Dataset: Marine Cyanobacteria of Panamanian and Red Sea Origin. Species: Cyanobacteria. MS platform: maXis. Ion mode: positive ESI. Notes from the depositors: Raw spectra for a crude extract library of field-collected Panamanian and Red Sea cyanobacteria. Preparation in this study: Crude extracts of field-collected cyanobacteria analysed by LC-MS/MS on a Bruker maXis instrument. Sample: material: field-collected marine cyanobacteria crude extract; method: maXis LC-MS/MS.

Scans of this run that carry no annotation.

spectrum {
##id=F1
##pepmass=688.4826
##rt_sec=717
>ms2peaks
131.0866 11.3
187.0742 17.7
205.0855 39.8
215.0693 15.3
223.0958 29.7
233.0804 51.3
234.0831 10.8
244.1325 12.8
251.0923 100.0
252.0935 18.6
269.1015 90.1
270.1038 10.4
325.1650 28.0
459.2688 17.3
516.3260 12.8
519.2941 29.2
571.3958 21.5
572.3942 11.6
579.3127 12.3
631.4182 33.1
632.4285 15.1
685.5184 12.9
685.5613 11.6
685.5960 15.9
686.4607 19.4
686.5395 11.1
686.5918 15.4
688.4736 90.1
}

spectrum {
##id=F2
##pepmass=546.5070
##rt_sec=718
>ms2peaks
98.0638 5.7
105.0690 20.3
106.0719 9.3
145.0999 9.0
165.0969 9.5
199.0895 5.7
210.1847 9.4
241.2007 7.0
259.2104 8.0
260.2374 9.4
276.2328 8.6
314.2816 8.3
331.3284 7.0
419.2775 6.6
426.4128 6.3
442.4319 7.3
478.4352 9.5
480.4620 14.3
513.4481 14.2
527.4827 6.6
530.4500 7.8
531.4695 14.3
543.4046 7.0
543.4883 8.7
543.5552 15.8
544.3718 8.3
544.4883 98.5
546.5024 100.0
}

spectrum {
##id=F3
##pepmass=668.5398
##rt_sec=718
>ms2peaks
105.0699 7.5
121.0971 5.4
133.0820 5.0
159.0798 5.8
187.0760 10.8
205.0839 10.2
216.1376 5.4
223.0940 6.7
233.0799 12.9
234.0900 6.6
234.1522 5.2
251.0923 28.1
269.1031 25.7
290.1405 5.4
308.1486 14.2
325.1642 28.0
326.1677 8.9
364.2101 6.7
382.2221 7.5
456.2923 6.4
528.4525 5.2
610.4698 8.4
664.6024 6.2
665.3983 5.7
665.5721 22.4
666.4663 5.3
666.5577 25.8
668.5325 100.0
}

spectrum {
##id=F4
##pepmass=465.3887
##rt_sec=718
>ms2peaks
168.0793 5.1
169.0815 3.5
185.0365 3.5
196.0720 2.9
200.1630 4.2
224.1467 5.3
237.1178 5.4
241.1315 3.9
244.0247 4.1
250.1555 6.0
251.1713 2.7
308.2014 12.7
309.2061 4.7
310.2068 2.5
322.2488 8.3
336.2686 2.9
337.1643 4.1
353.2605 3.9
354.2747 2.9
392.3325 8.7
420.1327 2.8
420.3249 6.7
421.3247 6.3
431.4584 2.7
447.3985 2.9
463.4099 4.4
463.4645 2.7
465.3825 100.0
}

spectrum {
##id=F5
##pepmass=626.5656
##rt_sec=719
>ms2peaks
105.0692 8.6
118.0658 15.1
132.0791 10.4
144.0806 6.7
160.0756 54.0
177.1699 5.7
202.1233 9.3
354.2815 5.2
380.2816 5.7
411.2757 5.3
426.4081 9.4
428.4241 9.2
481.4566 7.9
482.4699 10.9
483.4817 7.1
529.4382 5.4
543.4332 5.7
554.3101 6.5
556.4899 6.0
557.4733 5.2
610.4973 5.4
622.4761 5.4
623.5334 36.7
623.5846 21.5
623.6410 6.0
624.4038 12.4
624.5406 63.5
626.5585 100.0
}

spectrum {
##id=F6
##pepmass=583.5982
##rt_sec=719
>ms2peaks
105.0703 18.5
122.0964 7.7
151.0761 17.1
159.1174 6.6
179.0700 22.2
180.0782 7.8
197.0781 21.0
207.0675 13.0
225.0765 65.7
226.0777 9.1
274.2565 7.4
281.1372 14.5
282.1400 6.4
411.2739 15.9
412.2768 7.2
420.3388 7.2
482.4664 14.8
493.4534 6.6
511.5393 6.2
512.4667 7.2
513.5075 6.8
516.4606 8.6
539.5118 5.8
580.4916 7.5
580.5743 22.6
581.3840 12.7
581.5741 30.9
583.5926 100.0
}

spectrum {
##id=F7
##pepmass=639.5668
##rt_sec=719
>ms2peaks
105.0694 20.6
117.0585 11.8
135.1225 10.4
144.0803 12.2
149.1281 8.5
207.2018 6.6
375.2180 7.1
448.3793 9.4
453.4301 8.5
496.4914 14.6
497.4839 11.0
516.4495 7.2
522.4099 7.0
534.4608 8.1
537.3475 6.7
548.4778 6.8
557.5418 6.7
569.3958 8.1
597.5335 7.4
618.6096 7.2
620.5139 8.3
635.5331 26.1
636.4043 10.1
636.5432 89.7
637.4045 14.3
637.5400 43.0
637.5844 31.9
639.5589 100.0
}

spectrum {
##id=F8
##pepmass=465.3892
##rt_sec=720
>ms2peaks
168.0822 7.1
169.0917 1.9
182.0991 3.9
196.0757 3.3
209.1227 1.8
210.1272 3.6
224.1443 5.1
236.1061 1.9
242.1556 2.3
250.1566 7.2
280.2118 1.8
308.2005 19.3
309.1996 10.3
310.2135 2.0
321.2433 6.8
322.2537 5.5
323.2550 3.6
336.2619 6.1
353.2577 9.5
355.2659 1.8
404.8028 2.4
406.1083 2.3
420.3282 6.5
421.3284 3.6
445.3813 2.6
450.4195 2.7
463.4139 2.0
465.3826 100.0
}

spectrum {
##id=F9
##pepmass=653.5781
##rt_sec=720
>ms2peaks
105.0684 9.4
118.0649 7.5
132.0781 3.9
134.0933 3.7
144.0787 7.1
160.0762 14.8
161.0806 3.4
202.1225 4.1
208.1328 3.9
228.1578 3.0
250.1394 7.7
264.2673 4.0
294.1382 3.3
453.4340 3.2
454.4354 3.0
455.4443 3.0
456.4516 5.5
468.4418 4.4
510.5050 6.9
511.5036 4.8
530.4643 6.6
562.2755 3.1
564.2986 6.4
650.3478 6.8
650.5294 33.6
651.4609 4.4
651.5568 76.0
653.5734 100.0
}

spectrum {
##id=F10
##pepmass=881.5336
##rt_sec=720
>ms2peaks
107.0863 5.1
217.1002 7.0
227.0585 3.8
309.1709 9.5
354.1696 3.6
360.1905 4.0
381.1973 2.8
397.1843 7.2
398.1924 2.9
472.3385 3.0
487.4146 4.3
493.2708 10.3
494.2772 3.4
571.9037 4.3
595.3480 10.2
596.3566 5.7
597.3353 4.5
649.4246 3.5
683.3677 7.1
779.4422 10.2
839.5325 3.4
877.5151 5.0
877.6381 3.7
878.5514 4.4
878.6346 4.5
879.5915 7.2
879.6882 5.3
881.5214 100.0
}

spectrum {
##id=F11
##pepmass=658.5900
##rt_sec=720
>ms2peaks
105.0686 14.3
106.0723 9.2
118.0627 9.7
160.0744 13.8
202.1205 7.0
235.2018 4.8
281.1664 4.9
335.2167 4.8
386.3789 7.0
395.3790 4.8
454.4333 6.3
455.4280 5.5
456.4522 7.3
457.4579 6.4
493.2983 5.3
538.5219 5.5
554.4838 5.4
556.4962 5.8
576.4739 4.8
654.5615 8.8
655.4232 5.8
655.4974 9.8
655.5632 44.6
656.0579 6.2
656.3705 8.4
656.4216 7.1
656.5696 92.8
658.5862 100.0
}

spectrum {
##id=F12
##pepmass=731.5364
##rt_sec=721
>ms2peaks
146.1185 18.7
147.1227 2.8
264.2727 2.6
265.2640 4.5
329.6796 3.3
389.3500 2.3
475.2762 3.2
479.4011 2.4
532.4897 4.3
572.5032 3.6
590.4627 4.7
594.5097 3.3
622.3652 2.2
656.5878 3.5
687.5530 2.5
694.4974 2.5
715.5294 2.5
727.5688 9.3
727.6157 2.9
728.4256 6.3
728.5031 2.7
728.5837 5.8
729.3832 2.3
729.4532 2.7
729.5158 2.9
729.6098 8.3
729.8415 2.7
731.5270 100.0
}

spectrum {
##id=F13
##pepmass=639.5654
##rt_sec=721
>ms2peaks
105.0683 17.1
106.0725 10.9
118.0660 16.4
144.0807 15.7
148.1196 6.8
160.0762 12.4
165.0920 6.6
265.1442 7.2
346.2257 7.3
359.1707 6.3
424.3961 10.1
454.4452 10.4
494.4626 8.4
496.4835 13.5
497.4972 12.9
498.5011 7.4
570.4675 8.2
571.4642 8.4
572.3822 10.2
576.8751 6.4
595.5125 8.3
635.5325 13.2
636.4031 6.4
636.4616 12.0
636.5432 92.8
637.4144 8.2
637.5444 87.6
639.5586 100.0
}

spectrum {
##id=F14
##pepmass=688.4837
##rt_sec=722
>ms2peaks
161.0941 3.1
177.0958 3.2
205.0870 8.4
223.0972 4.8
233.0828 4.9
251.0921 29.0
262.1460 6.9
269.1046 6.5
290.1380 6.5
305.1740 4.1
308.1493 7.0
404.2075 3.9
514.3111 3.4
516.3282 9.4
517.3298 4.0
519.2934 4.1
576.3498 5.6
628.4572 8.9
629.4584 7.4
631.4285 4.0
684.5998 4.4
685.4862 4.0
685.5600 4.7
685.6082 8.9
686.4590 8.0
686.5643 7.6
686.5998 6.2
688.4742 100.0
}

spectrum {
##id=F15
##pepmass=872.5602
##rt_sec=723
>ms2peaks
159.1161 7.9
326.1794 23.3
344.1835 12.8
345.1886 7.5
355.1703 6.2
372.1772 13.3
373.1821 9.7
390.1920 14.5
486.3890 5.5
533.2537 6.5
592.2683 12.5
593.2766 19.8
594.2850 9.2
617.3248 7.6
619.4377 5.2
700.3988 7.2
701.3959 5.9
747.6867 19.4
753.5187 6.6
790.5181 6.2
791.5863 5.8
812.5267 9.9
813.5494 8.1
815.5665 5.2
869.6028 7.7
870.6574 9.0
870.6805 9.1
872.5524 100.0
}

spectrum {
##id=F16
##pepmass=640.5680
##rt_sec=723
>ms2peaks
105.0702 16.9
118.0625 11.9
121.1039 17.3
144.0796 39.9
148.1079 17.9
160.0744 20.0
188.1152 22.0
299.1571 16.6
350.2943 13.9
387.3079 13.6
452.4292 13.0
496.4830 32.0
497.4865 13.9
498.5050 21.3
499.5074 20.1
501.5096 13.6
570.4594 14.5
571.3964 12.6
571.4693 13.7
573.4884 12.4
574.4835 12.6
636.5460 28.6
636.6056 15.3
637.5474 74.7
637.6069 62.3
638.4215 28.4
638.5592 98.5
640.5687 100.0
}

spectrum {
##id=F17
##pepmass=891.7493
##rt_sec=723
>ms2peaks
146.1127 4.0
260.1363 5.1
351.0996 5.3
364.2720 3.1
370.3748 3.5
521.2615 3.2
591.2468 3.3
605.4108 3.5
605.5126 3.5
723.5934 9.8
724.5869 6.7
725.5917 5.8
773.5478 5.5
888.4266 3.4
888.5613 5.5
889.5350 5.9
889.5840 3.4
889.6442 7.9
891.7388 100.0
}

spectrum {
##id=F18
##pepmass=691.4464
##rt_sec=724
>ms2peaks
151.0771 8.1
175.0744 5.8
177.0918 7.5
189.0891 6.0
205.0872 25.7
215.0712 5.5
223.0970 6.9
233.0798 32.6
251.0914 77.9
252.0956 18.2
308.1427 8.8
319.1857 6.6
404.2046 8.7
516.3276 8.2
519.2916 16.9
576.3444 5.5
610.4550 5.5
628.4578 20.2
631.4138 12.0
632.4293 6.1
653.3105 8.9
687.4969 28.5
687.5612 5.4
688.4824 66.1
688.6045 19.1
689.4818 41.3
689.6280 9.1
691.4383 100.0
}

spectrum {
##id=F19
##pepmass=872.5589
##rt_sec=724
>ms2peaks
121.0990 6.0
149.1316 7.8
283.2437 7.0
308.1624 8.4
309.1673 7.4
326.1751 10.4
328.1846 6.9
344.1853 8.2
345.1841 7.7
354.1652 8.5
372.1826 29.4
390.1898 23.8
391.1898 6.7
392.1948 6.8
533.2560 10.2
593.2795 8.9
619.4303 6.2
700.3936 8.5
747.6713 10.2
749.6833 7.7
752.5120 8.4
760.4179 8.8
812.5294 11.4
813.5071 9.5
813.5654 17.0
815.5598 6.1
870.5773 6.4
872.5511 100.0
}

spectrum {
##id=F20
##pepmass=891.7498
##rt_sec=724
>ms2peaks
146.1152 5.0
161.0846 3.2
174.1336 2.9
478.1906 2.9
493.4095 3.1
551.2446 2.1
577.3729 3.6
723.5931 8.8
724.6037 3.6
725.6031 4.3
831.5321 2.0
887.5577 5.2
887.6611 2.7
887.7653 3.1
888.5132 3.2
888.6301 2.6
888.6802 3.3
889.4119 1.9
889.5253 2.9
889.6000 5.6
889.6812 5.6
891.7411 100.0
}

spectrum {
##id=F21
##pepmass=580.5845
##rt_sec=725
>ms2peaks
105.0687 13.7
107.0844 7.8
133.0632 13.8
142.9376 7.4
161.0589 31.7
163.1102 8.8
179.0711 15.7
189.0536 17.3
191.0989 7.1
207.0665 47.5
208.0667 8.0
225.0766 70.8
264.1236 29.9
281.1388 14.3
282.1374 9.1
299.1490 30.0
337.1966 7.0
338.1956 11.7
411.2741 18.0
447.4220 7.6
509.4944 9.4
510.4937 14.3
511.5052 8.4
562.5007 9.1
577.5438 17.5
578.4128 16.6
578.5566 39.1
580.5794 100.0
}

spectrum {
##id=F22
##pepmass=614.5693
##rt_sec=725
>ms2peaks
105.0695 8.5
106.0724 2.5
118.0620 2.0
121.0647 1.8
126.1317 1.3
144.0800 2.7
159.1171 2.1
160.0752 4.2
188.1086 2.8
313.2728 1.4
438.4088 1.5
440.4230 1.6
466.4049 1.3
468.4586 1.5
470.4722 1.5
496.4871 3.2
510.5020 2.4
542.4393 2.7
543.4443 1.6
544.4523 10.2
545.4529 3.6
546.4649 9.6
547.4706 4.2
611.3906 1.4
611.5350 5.1
612.4029 2.2
612.5460 16.3
614.5638 100.0
}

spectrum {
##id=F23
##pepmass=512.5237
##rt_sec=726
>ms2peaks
165.0889 2.9
232.1981 1.9
244.2297 1.9
256.2562 1.9
270.2768 1.8
305.2864 1.5
356.3286 1.5
359.6912 1.5
381.3682 1.6
394.2056 1.9
426.4103 1.9
428.4207 5.3
435.2252 2.1
440.4253 15.5
441.4301 4.7
442.4402 11.8
443.4440 3.0
444.4562 5.0
445.4583 2.0
476.4377 2.0
496.4769 2.6
497.4894 2.1
509.2542 4.9
509.4948 6.4
510.2771 1.8
510.5033 75.3
510.8073 1.8
512.5184 100.0
}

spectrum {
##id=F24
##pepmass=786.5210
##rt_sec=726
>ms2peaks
171.1154 20.6
254.1633 21.9
282.1475 21.9
300.1603 74.6
318.1711 59.6
319.1733 39.9
328.1467 30.3
346.1651 100.0
347.1649 26.6
356.2820 20.8
400.2529 27.3
420.2343 29.3
421.2488 18.7
531.2933 21.9
554.3376 39.0
614.3694 40.2
615.3799 22.2
666.4842 19.2
667.4723 21.5
674.3781 17.8
705.5328 32.6
726.4866 80.4
727.5127 27.7
783.5387 20.8
783.6367 21.3
783.6824 43.9
784.5851 34.0
784.6358 37.9
}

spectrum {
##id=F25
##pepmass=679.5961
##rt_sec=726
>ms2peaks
105.0701 9.9
121.0642 4.9
169.0017 4.2
198.0974 4.4
216.1455 4.2
224.1354 4.0
225.0760 9.3
228.1760 4.4
238.1022 4.1
244.1384 7.7
249.2027 4.0
281.1350 8.6
346.1704 4.3
441.3238 4.4
494.3455 7.5
519.3599 7.7
533.4868 6.6
576.5059 4.8
629.5872 4.3
642.6588 4.3
675.5402 4.9
676.4500 4.1
676.5490 35.2
677.3659 5.0
677.4432 6.0
677.5689 61.3
677.7537 4.1
679.5896 100.0
}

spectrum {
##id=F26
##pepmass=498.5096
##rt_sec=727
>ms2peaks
274.2547 0.7
390.2594 0.5
426.4095 2.9
427.4142 1.8
428.4255 23.0
429.4301 6.4
430.4401 6.3
431.4451 2.1
495.4762 0.6
496.4875 14.1
498.5051 100.0
}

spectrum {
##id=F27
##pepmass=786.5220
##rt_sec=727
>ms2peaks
254.1554 2.6
272.1685 3.9
282.1505 4.4
283.1547 3.6
300.1590 9.2
301.1628 3.3
302.1834 2.3
318.1705 6.7
328.1543 5.7
346.1653 27.9
347.1675 9.0
348.1670 2.2
364.1731 7.4
365.1814 2.3
420.2432 3.4
554.3457 5.5
555.3508 2.6
614.3691 5.2
615.3699 5.8
666.4670 4.2
674.3845 2.2
726.4902 10.4
727.4961 5.6
728.5052 3.4
783.5565 2.2
783.6605 3.3
784.6715 4.3
786.5127 100.0
}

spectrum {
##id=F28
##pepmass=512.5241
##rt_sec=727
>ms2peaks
105.0680 2.3
168.1034 2.4
284.1293 2.0
300.2671 2.0
330.3052 1.8
357.3268 2.3
428.4225 1.6
440.4219 10.2
440.4730 1.9
441.4254 4.3
442.4379 16.6
443.4418 3.4
444.4211 2.0
444.4600 4.5
445.4548 1.8
455.0497 1.8
456.4547 3.1
457.4754 1.5
484.4476 1.6
496.4722 3.2
497.4630 1.9
509.2543 3.4
509.3202 1.5
509.4436 2.6
509.4908 6.8
510.4246 1.7
510.5031 83.5
512.5200 100.0
}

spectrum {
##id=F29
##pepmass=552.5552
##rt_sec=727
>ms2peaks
105.0698 6.3
107.0827 3.2
115.0745 2.4
149.1066 2.3
159.1126 3.5
165.0936 6.7
182.0905 2.2
256.2566 2.8
274.1610 2.2
328.3057 2.4
377.3131 3.0
388.3250 2.6
401.3497 2.2
428.4238 6.3
429.4238 3.1
436.3929 2.4
480.4531 8.0
481.4594 4.1
482.4743 11.4
483.4695 2.5
484.4835 2.9
510.3979 2.5
549.4457 4.4
549.5176 4.9
550.4273 3.6
550.5326 60.7
550.6230 9.5
552.5483 100.0
}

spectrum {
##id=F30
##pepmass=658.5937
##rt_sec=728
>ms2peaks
100.0751 4.8
105.0701 8.4
117.0586 6.7
118.0654 6.2
144.0813 5.4
145.0834 5.5
160.0751 22.1
161.0775 8.9
169.0821 4.2
171.0350 4.1
174.0890 4.3
182.0985 3.9
184.1069 4.1
456.4594 5.1
457.4601 9.1
538.5262 5.7
550.4553 4.1
557.4771 3.9
574.9766 5.6
585.7758 4.5
588.4600 4.5
654.5796 7.6
655.3134 4.1
655.4443 4.4
655.5688 44.2
656.3734 12.4
656.5729 74.6
658.5862 100.0
}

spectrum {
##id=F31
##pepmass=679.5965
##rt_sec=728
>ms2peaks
105.0688 6.5
144.0806 5.3
264.1405 6.4
264.2775 5.1
282.1333 4.5
309.1352 4.5
320.1461 5.5
345.1728 5.8
519.3637 5.7
531.2368 5.2
532.5011 5.2
534.4930 4.5
559.4996 6.0
574.4951 5.2
591.2617 10.0
592.2645 5.1
613.5274 4.6
631.5707 4.5
635.4502 4.7
660.4728 5.1
660.6517 4.7
675.5616 6.6
675.5806 5.6
676.4718 6.5
676.5524 37.9
677.4416 13.3
677.5629 51.7
679.5887 100.0
}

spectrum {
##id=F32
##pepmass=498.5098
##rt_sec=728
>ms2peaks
344.3313 0.5
426.4112 3.0
427.4109 1.6
428.4264 23.6
429.4293 6.3
430.4399 6.5
431.4456 1.7
496.4879 13.4
498.5056 100.0
}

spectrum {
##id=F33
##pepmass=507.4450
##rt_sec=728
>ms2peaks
223.9989 0.6
421.1960 0.5
438.4061 0.5
440.4243 2.4
441.4353 1.1
442.4442 0.7
452.7449 0.5
454.4402 0.6
492.4789 0.6
504.4538 0.5
504.5295 0.5
505.4232 2.6
505.5033 0.6
507.4395 100.0
}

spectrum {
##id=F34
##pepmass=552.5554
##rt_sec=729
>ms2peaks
105.0699 7.6
107.0835 2.2
119.0855 2.2
145.1013 3.4
165.0916 5.2
166.0920 2.2
211.1542 3.7
217.1875 2.6
238.1430 3.0
282.2384 2.6
310.3096 2.2
428.4274 4.4
429.3713 2.4
452.4303 2.4
460.7696 2.2
480.4556 10.7
482.4690 14.9
483.4773 3.9
486.4680 4.3
496.4897 2.6
536.4719 2.4
537.4666 2.8
549.4402 3.4
549.5220 8.5
550.3716 2.6
550.5344 60.5
550.6248 6.1
552.5515 100.0
}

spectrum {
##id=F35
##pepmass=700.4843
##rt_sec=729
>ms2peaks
118.0662 4.6
122.0934 4.3
201.1247 4.4
221.0766 5.1
246.1511 5.2
256.1335 12.8
262.2511 11.1
263.2552 4.7
274.1420 19.9
292.1509 4.5
302.1425 6.6
320.1496 18.5
321.1576 6.0
416.1987 6.7
417.2039 4.3
518.4891 6.2
528.3320 11.0
588.3502 6.8
640.4546 15.1
680.5493 7.3
681.5569 4.8
696.5984 4.7
697.3979 4.5
697.4531 5.1
697.5940 9.5
698.5624 12.6
698.6144 18.0
700.4763 100.0
}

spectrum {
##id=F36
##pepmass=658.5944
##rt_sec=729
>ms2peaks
100.0751 4.4
105.0700 12.0
118.0671 10.3
132.0781 4.5
144.0797 6.0
160.0768 23.4
161.0785 4.6
193.1051 5.0
244.1679 4.6
273.1974 4.6
454.4434 4.1
456.4605 7.2
457.4619 6.3
472.4200 3.9
494.4485 4.4
513.5210 5.2
538.5364 8.2
554.4722 4.1
588.5068 5.2
652.8083 3.9
654.5747 8.2
655.1560 3.9
655.4377 5.8
655.5675 28.4
656.3693 10.0
656.4419 5.5
656.5753 63.1
658.5903 100.0
}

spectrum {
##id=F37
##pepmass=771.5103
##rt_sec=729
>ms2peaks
231.1662 5.4
272.1202 3.9
285.2414 11.2
295.1084 4.2
334.1678 3.9
386.2234 3.9
388.2356 5.9
421.2613 4.7
447.2908 4.1
448.3925 4.4
469.2796 26.3
470.2835 7.6
491.2626 6.9
492.2652 4.8
521.3060 7.1
543.2951 7.9
605.3983 4.4
629.6482 5.3
738.6411 4.8
767.6105 8.2
767.6612 7.7
768.5126 4.4
768.5893 6.3
768.6591 10.4
769.5369 12.3
769.6089 11.1
769.6511 14.3
771.5009 100.0
}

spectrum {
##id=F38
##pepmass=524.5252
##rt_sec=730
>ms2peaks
154.1215 0.9
243.1875 0.5
300.2691 0.8
326.2883 0.5
342.3184 0.6
410.3782 1.7
452.4232 4.1
453.4275 1.5
454.4411 17.5
455.4455 6.6
456.4555 10.9
457.4578 2.9
522.5037 18.5
524.5204 100.0
}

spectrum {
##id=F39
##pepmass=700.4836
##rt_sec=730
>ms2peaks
105.0700 2.8
150.0912 2.4
228.1405 4.2
246.1469 3.8
256.1364 6.2
261.1070 2.2
262.2487 3.4
274.1444 3.0
284.1254 4.0
292.1553 2.9
302.1378 7.5
303.1411 2.6
320.1508 20.2
321.1599 2.1
416.2035 8.8
476.2263 2.9
528.3287 15.2
529.3279 4.1
588.3552 6.6
640.4532 12.4
641.4606 5.1
680.5459 3.1
697.4632 3.3
697.5277 2.1
697.5959 4.1
698.4756 3.4
698.6030 6.0
700.4758 100.0
}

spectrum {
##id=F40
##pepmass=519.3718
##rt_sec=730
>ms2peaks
105.0681 2.9
106.0794 1.4
125.1317 1.3
166.0924 1.2
240.0891 1.4
254.2801 1.4
284.2433 1.5
295.1147 1.3
345.2447 1.2
407.2374 4.2
408.2424 2.0
416.4209 1.7
428.4226 2.9
430.3655 1.6
447.2222 1.4
450.4122 1.9
452.4265 8.0
452.4729 1.3
453.4277 4.5
488.9182 1.5
501.5120 1.5
516.4389 1.3
516.4572 2.6
516.5098 5.7
517.3707 2.4
517.4678 3.7
517.5199 5.1
519.3674 100.0
}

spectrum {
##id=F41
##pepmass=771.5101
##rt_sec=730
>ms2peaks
163.1381 2.5
256.1324 3.4
285.2494 4.0
292.1807 3.0
317.2270 5.4
345.2206 4.2
388.2522 2.9
421.2664 3.7
469.2755 24.4
470.2871 5.0
471.2855 4.1
477.3222 2.5
478.3257 2.8
491.2613 2.8
521.2894 3.5
521.3250 3.4
543.2905 7.9
544.3018 3.8
588.4746 3.3
669.5348 2.5
733.6078 2.7
748.0528 2.7
767.5734 3.9
767.7427 5.7
768.6500 10.3
769.5389 12.4
769.6415 5.3
771.5022 100.0
}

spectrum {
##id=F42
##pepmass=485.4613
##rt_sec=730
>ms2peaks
105.0705 21.9
107.0851 23.1
111.1177 28.9
121.1020 56.7
135.1155 33.2
163.1510 21.8
189.1581 21.3
217.1962 19.2
277.2951 18.4
287.2772 17.2
289.2912 24.8
303.3065 17.4
373.3839 30.1
399.3978 89.5
400.4015 64.3
401.4034 17.7
414.4102 41.2
416.4218 18.9
417.4072 26.2
423.4299 17.9
425.3996 17.2
431.4221 64.3
432.4279 39.5
449.4365 100.0
450.4377 43.4
451.4478 22.1
467.4410 38.1
468.4456 35.2
}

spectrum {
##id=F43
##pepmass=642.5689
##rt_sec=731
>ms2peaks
104.0592 4.8
105.0690 6.0
118.0641 6.2
133.0968 4.6
144.0818 17.5
160.0752 13.7
442.3526 4.5
452.4330 4.9
454.4410 6.1
495.4490 4.6
496.4905 9.1
498.5029 11.4
525.5207 4.9
546.4868 5.1
561.5267 5.0
570.4651 10.1
572.4732 9.1
573.4915 9.8
574.4987 5.2
579.9515 4.6
626.5565 4.7
638.6124 6.3
639.4120 7.2
639.5615 42.4
640.2698 4.9
640.4296 10.7
640.5708 82.3
642.5622 100.0
}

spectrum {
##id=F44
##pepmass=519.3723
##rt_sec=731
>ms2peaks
105.0694 2.6
165.0916 2.9
200.1416 0.8
224.2428 0.8
256.2149 0.8
277.0964 0.7
295.1161 2.2
296.1237 0.7
333.1728 1.3
334.2690 0.6
407.2397 8.2
408.2426 1.7
409.2473 0.8
428.4232 1.3
429.4322 0.7
452.4237 3.7
453.4232 2.0
454.4380 1.6
472.4930 0.7
474.5027 1.1
476.2984 0.7
499.4862 0.9
503.4874 0.9
516.4714 1.2
516.5157 3.0
517.3796 1.7
517.5205 3.7
519.3656 100.0
}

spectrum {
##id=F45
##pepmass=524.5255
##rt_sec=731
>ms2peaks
160.1085 0.6
344.3302 0.5
370.3336 0.6
410.3743 0.8
411.3842 0.6
452.4253 3.0
453.4313 1.2
454.4412 18.4
455.4452 3.9
456.3801 0.5
456.4554 8.2
457.4572 2.4
458.4631 0.7
491.5012 0.6
508.5004 0.7
520.3590 0.5
521.3703 2.2
521.4930 0.9
522.3750 1.0
522.5027 19.7
522.5864 0.8
524.5192 100.0
}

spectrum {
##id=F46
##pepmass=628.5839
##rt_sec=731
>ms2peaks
105.0353 4.0
105.0706 14.4
118.0665 14.9
132.0817 7.6
160.0753 38.9
161.0776 3.8
202.1222 4.0
329.3226 3.2
428.4246 7.6
429.4216 5.0
430.4364 4.5
482.4648 3.1
483.4745 3.2
484.4870 3.3
511.5104 4.8
512.5175 3.8
522.5071 3.5
524.5148 4.5
528.4549 3.4
556.4778 3.5
557.4980 3.6
624.5613 6.5
625.3870 4.7
625.5486 30.8
625.6074 7.8
626.4254 4.1
626.5624 91.6
628.5798 100.0
}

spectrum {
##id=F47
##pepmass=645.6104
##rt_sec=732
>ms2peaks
105.0696 18.3
144.0808 9.9
159.1167 8.7
160.0757 16.5
161.0780 9.9
250.2443 11.7
264.2719 33.9
282.2886 8.7
331.3178 9.8
499.5100 8.7
524.5160 10.9
526.5284 8.8
544.4501 8.7
546.4308 12.1
572.4796 14.6
573.4819 9.5
612.6048 8.1
622.0403 8.4
625.5007 8.4
628.5152 8.3
628.5917 17.3
630.6166 37.2
631.6160 9.5
641.5731 8.8
642.4713 9.8
642.5618 100.0
643.4774 34.2
643.5799 92.7
}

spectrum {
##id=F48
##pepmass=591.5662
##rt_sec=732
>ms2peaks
105.0707 12.5
106.0785 7.7
232.2059 5.3
246.1575 5.6
258.2181 5.6
273.2497 5.7
296.2913 6.5
301.2863 6.0
304.1190 5.5
313.2079 6.7
320.8851 5.4
335.2629 12.2
373.2829 6.5
406.1799 5.8
491.4299 6.5
520.4478 14.6
521.4767 5.6
526.4520 5.4
546.5117 6.1
572.4212 5.8
572.5777 5.4
574.5289 6.7
587.5377 9.0
588.4485 7.5
588.5479 94.7
589.4142 6.7
589.5500 100.0
591.5598 84.8
}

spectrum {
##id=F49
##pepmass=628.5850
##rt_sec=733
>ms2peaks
105.0691 5.1
118.0646 7.2
119.0640 2.4
132.0808 5.3
144.0783 2.7
160.0755 17.8
160.1144 2.1
161.0789 2.8
181.0486 2.1
253.0700 2.3
285.2469 2.2
420.3092 2.1
424.4017 2.1
428.4210 4.4
429.4392 3.2
430.4292 2.0
438.4119 2.0
483.4791 2.7
484.4820 4.1
525.5222 2.0
556.4843 4.8
558.5013 3.0
624.5573 2.5
625.4258 4.4
625.5497 21.0
625.6042 5.9
626.5638 53.7
628.5771 100.0
}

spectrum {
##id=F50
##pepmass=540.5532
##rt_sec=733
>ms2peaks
107.0836 2.0
211.1716 2.1
237.2320 2.1
295.3272 3.6
311.1867 2.3
342.2600 2.1
386.3800 2.0
410.7597 2.3
416.3490 2.0
443.4219 3.5
454.4418 4.0
455.4489 2.2
467.4394 2.6
468.4536 11.5
469.4605 3.2
470.3237 2.3
470.4706 6.5
471.4477 2.7
471.4756 3.4
472.4746 2.6
521.5562 2.1
537.5230 9.5
537.8630 2.6
538.3627 3.0
538.4091 2.5
538.5352 100.0
539.0331 2.2
540.5477 78.8
}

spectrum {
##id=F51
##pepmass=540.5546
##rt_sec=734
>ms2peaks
110.0990 2.0
153.0596 2.0
161.1303 3.0
169.1108 2.0
199.0648 3.0
223.1813 2.2
255.1172 3.1
356.3347 1.7
384.3512 1.7
443.4261 2.4
454.4373 7.9
466.4234 1.8
467.4468 3.1
468.4539 6.6
469.4626 2.6
470.4706 4.8
471.4577 2.1
472.4088 2.6
482.4701 2.1
497.3785 1.8
501.6882 2.0
520.5521 3.0
521.5539 2.4
523.4958 2.4
526.5650 2.0
537.5201 10.8
538.5353 100.0
540.5488 77.8
}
